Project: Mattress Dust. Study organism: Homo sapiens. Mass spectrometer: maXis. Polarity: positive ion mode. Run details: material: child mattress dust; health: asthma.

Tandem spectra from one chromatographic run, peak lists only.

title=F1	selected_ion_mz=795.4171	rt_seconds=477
# m/z (Th),I(rel)
694.482,0.05
695.489,0.04
795.417,1.00

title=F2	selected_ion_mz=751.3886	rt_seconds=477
# m/z (Th),I(rel)
402.359,0.04
649.446,0.03
650.452,0.03
749.417,0.03
751.388,1.00

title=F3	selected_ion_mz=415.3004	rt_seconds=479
# m/z (Th),I(rel)
281.248,0.07
295.261,0.24
296.269,0.05
310.305,0.05
415.302,1.00

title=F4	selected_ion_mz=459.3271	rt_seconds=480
# m/z (Th),I(rel)
283.258,0.04
379.158,0.04
397.168,0.09
415.181,0.06
433.190,0.05
451.206,0.04
459.329,1.00

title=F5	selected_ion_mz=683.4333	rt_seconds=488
# m/z (Th),I(rel)
683.433,1.00

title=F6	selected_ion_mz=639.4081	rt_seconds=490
# m/z (Th),I(rel)
639.408,1.00
639.560,0.02

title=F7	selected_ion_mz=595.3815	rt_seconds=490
# m/z (Th),I(rel)
510.274,0.03
595.380,1.00

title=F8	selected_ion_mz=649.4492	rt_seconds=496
# m/z (Th),I(rel)
468.286,0.03
649.449,1.00

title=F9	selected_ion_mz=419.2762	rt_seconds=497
# m/z (Th),I(rel)
233.071,0.03
271.197,0.03
293.137,0.03
297.212,0.03
297.277,0.26
298.281,0.15
299.280,0.03
315.219,0.05
377.169,0.03
419.276,1.00

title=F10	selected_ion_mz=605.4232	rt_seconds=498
# m/z (Th),I(rel)
605.423,1.00

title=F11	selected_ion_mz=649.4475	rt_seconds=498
# m/z (Th),I(rel)
649.448,1.00

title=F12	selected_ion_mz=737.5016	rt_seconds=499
# m/z (Th),I(rel)
737.499,1.00
737.969,0.02

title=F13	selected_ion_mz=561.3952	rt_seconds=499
# m/z (Th),I(rel)
561.393,1.00

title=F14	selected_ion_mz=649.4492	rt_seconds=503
# m/z (Th),I(rel)
649.449,1.00

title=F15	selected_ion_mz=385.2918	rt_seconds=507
# m/z (Th),I(rel)
297.278,0.07
298.285,0.02
324.325,0.17
325.329,0.04
385.292,1.00

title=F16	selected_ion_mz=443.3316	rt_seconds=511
# m/z (Th),I(rel)
323.292,0.36
324.295,0.11
385.287,0.05
441.307,0.04
443.333,1.00

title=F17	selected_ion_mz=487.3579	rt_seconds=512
# m/z (Th),I(rel)
409.223,0.05
427.208,0.09
487.360,1.00

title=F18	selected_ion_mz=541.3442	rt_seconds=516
# m/z (Th),I(rel)
133.086,0.05
177.112,0.08
340.324,0.06
539.341,0.04
541.343,1.00

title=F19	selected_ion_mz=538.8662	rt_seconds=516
# m/z (Th),I(rel)
133.087,0.47
144.076,0.67
283.261,0.37
333.188,0.56
340.317,1.00
377.218,0.47

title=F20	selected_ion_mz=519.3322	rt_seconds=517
# m/z (Th),I(rel)
133.084,0.05
177.107,0.04
178.109,0.04
221.141,0.04
516.320,0.04
516.832,0.07
517.369,0.21
519.331,1.00

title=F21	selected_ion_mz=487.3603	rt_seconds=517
# m/z (Th),I(rel)
309.283,0.04
311.293,0.10
430.386,0.04
487.360,1.00

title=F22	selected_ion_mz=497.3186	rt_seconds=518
# m/z (Th),I(rel)
133.085,0.04
144.075,0.05
177.110,0.06
289.154,0.05
377.211,0.05
494.322,0.05
494.804,0.08
495.308,0.05
497.317,1.00

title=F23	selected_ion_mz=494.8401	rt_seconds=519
# m/z (Th),I(rel)
133.088,0.56
144.079,0.99
177.115,1.00
188.103,0.55

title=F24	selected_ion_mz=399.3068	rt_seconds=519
# m/z (Th),I(rel)
283.260,0.07
309.279,0.11
399.306,1.00

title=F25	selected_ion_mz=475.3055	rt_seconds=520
# m/z (Th),I(rel)
177.115,0.07
311.294,0.14
312.300,0.08
377.214,0.06
472.237,0.06
472.797,0.05
473.241,0.09
473.345,0.19
475.305,1.00

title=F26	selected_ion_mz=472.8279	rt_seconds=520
# m/z (Th),I(rel)
142.938,0.08
144.077,0.08
177.114,0.07
311.295,0.08
333.185,0.11
471.236,1.00
471.323,0.04

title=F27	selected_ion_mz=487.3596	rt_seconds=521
# m/z (Th),I(rel)
309.279,0.05
311.294,0.12
430.391,0.05
487.361,1.00

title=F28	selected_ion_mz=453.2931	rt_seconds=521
# m/z (Th),I(rel)
369.291,0.12
370.302,0.15
371.301,0.08
450.791,0.09
453.292,1.00

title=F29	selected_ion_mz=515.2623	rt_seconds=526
# m/z (Th),I(rel)
133.085,0.05
142.939,0.10
177.111,0.06
239.150,0.12
395.315,0.07
435.364,0.06
447.211,0.08
515.263,1.00

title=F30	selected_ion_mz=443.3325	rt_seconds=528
# m/z (Th),I(rel)
136.921,0.08
154.933,0.05
309.275,0.28
310.280,0.07
323.292,0.05
379.177,0.03
397.190,0.03
443.333,1.00

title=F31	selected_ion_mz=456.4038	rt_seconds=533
# m/z (Th),I(rel)
147.112,0.04
337.308,1.00
338.313,0.25
339.318,0.03
456.399,0.20

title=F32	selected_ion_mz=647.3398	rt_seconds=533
# m/z (Th),I(rel)
527.396,0.09
645.412,0.04
647.339,1.00

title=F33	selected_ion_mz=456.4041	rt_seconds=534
# m/z (Th),I(rel)
308.296,0.07
309.281,0.05
337.308,1.00
338.311,0.30
456.401,0.19

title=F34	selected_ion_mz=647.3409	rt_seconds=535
# m/z (Th),I(rel)
527.397,0.05
647.339,1.00

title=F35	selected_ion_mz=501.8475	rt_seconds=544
# m/z (Th),I(rel)
133.085,1.00
144.075,0.70
166.089,0.81
221.134,0.69
309.275,0.75

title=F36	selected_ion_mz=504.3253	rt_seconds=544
# m/z (Th),I(rel)
133.085,0.10
144.077,0.06
177.114,0.08
333.183,0.06
501.372,0.07
502.373,0.08
504.324,1.00

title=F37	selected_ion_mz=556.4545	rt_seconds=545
# m/z (Th),I(rel)
173.116,0.06
199.132,1.00
200.135,0.19
201.135,0.05
283.263,0.92
284.263,0.23
311.292,0.05
556.456,0.23

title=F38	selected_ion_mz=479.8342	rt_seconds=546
# m/z (Th),I(rel)
133.085,1.00
166.093,0.70
177.112,0.83
331.163,0.64
333.188,0.83
437.227,0.73

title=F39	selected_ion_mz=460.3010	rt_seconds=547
# m/z (Th),I(rel)
133.088,0.13
144.077,0.07
324.328,0.07
333.187,0.09
460.300,1.00

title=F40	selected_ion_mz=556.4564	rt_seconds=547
# m/z (Th),I(rel)
199.133,0.83
200.136,0.16
215.127,0.06
283.263,1.00
284.264,0.16
556.457,0.26
